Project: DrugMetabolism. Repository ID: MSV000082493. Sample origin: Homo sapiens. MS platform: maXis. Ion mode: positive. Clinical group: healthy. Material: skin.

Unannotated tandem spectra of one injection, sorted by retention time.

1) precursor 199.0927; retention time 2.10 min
105.0326 53
111.1141 70
135.0891 61
144.0949 64
153.0039 72
155.1022 81
156.9727 111
181.0866 95
192.9788 56
199.0934 999

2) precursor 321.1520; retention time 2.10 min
130.9964 74
161.1061 59
166.0790 79
189.1040 68
223.0593 72
246.9592 96
303.1410 387
304.1482 138
305.1431 68
321.1514 999

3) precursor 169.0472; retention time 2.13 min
109.0270 40
109.0583 70
111.0378 60
126.0280 114
130.9983 37
141.0517 431
151.0735 47
154.0207 44
160.0541 59
169.0487 999

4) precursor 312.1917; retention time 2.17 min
149.0582 342
195.0644 39
221.1635 68
248.1753 99
251.1720 85
262.0513 43
266.1888 227
268.1689 65
268.1920 45
312.1921 999

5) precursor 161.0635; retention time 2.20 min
97.9856 59
105.0326 92
126.0379 70
138.0459 113
139.0458 92
143.0776 72
146.0334 79
147.0487 170
148.0533 96
161.0630 999

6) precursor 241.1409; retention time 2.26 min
125.9550 51
149.0994 53
151.1535 57
167.0412 51
181.0909 85
196.1023 56
219.0293 89
221.9368 61
235.0418 64
241.1405 999

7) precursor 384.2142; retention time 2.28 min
130.0634 78
268.0782 132
275.0631 78
281.0966 76
293.1865 132
297.0860 85
338.2111 114
366.1958 96
367.2192 99
384.2094 999

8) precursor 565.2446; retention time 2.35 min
249.0773 89
249.1199 89
251.1261 999
252.1237 123
265.0607 63
295.1191 74
307.1156 70
337.1051 359
338.1104 92
365.1396 98

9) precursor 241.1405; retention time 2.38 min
95.0489 50
99.0427 59
126.0516 68
132.0990 143
179.1047 50
195.0732 62
197.1270 155
223.1154 59
224.1060 76
241.1409 999

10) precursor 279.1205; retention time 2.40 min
85.0355 73
109.0606 26
154.0712 24
186.1529 34
202.0343 25
211.0782 25
215.0508 26
263.0897 27
267.0610 32
279.1206 999

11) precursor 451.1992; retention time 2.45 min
159.0903 941
179.0700 672
237.1081 730
246.0857 576
281.0803 692
347.1421 730
391.2725 615
433.0978 999
433.1605 730
449.2032 865

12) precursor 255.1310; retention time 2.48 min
195.0983 999
196.1049 138
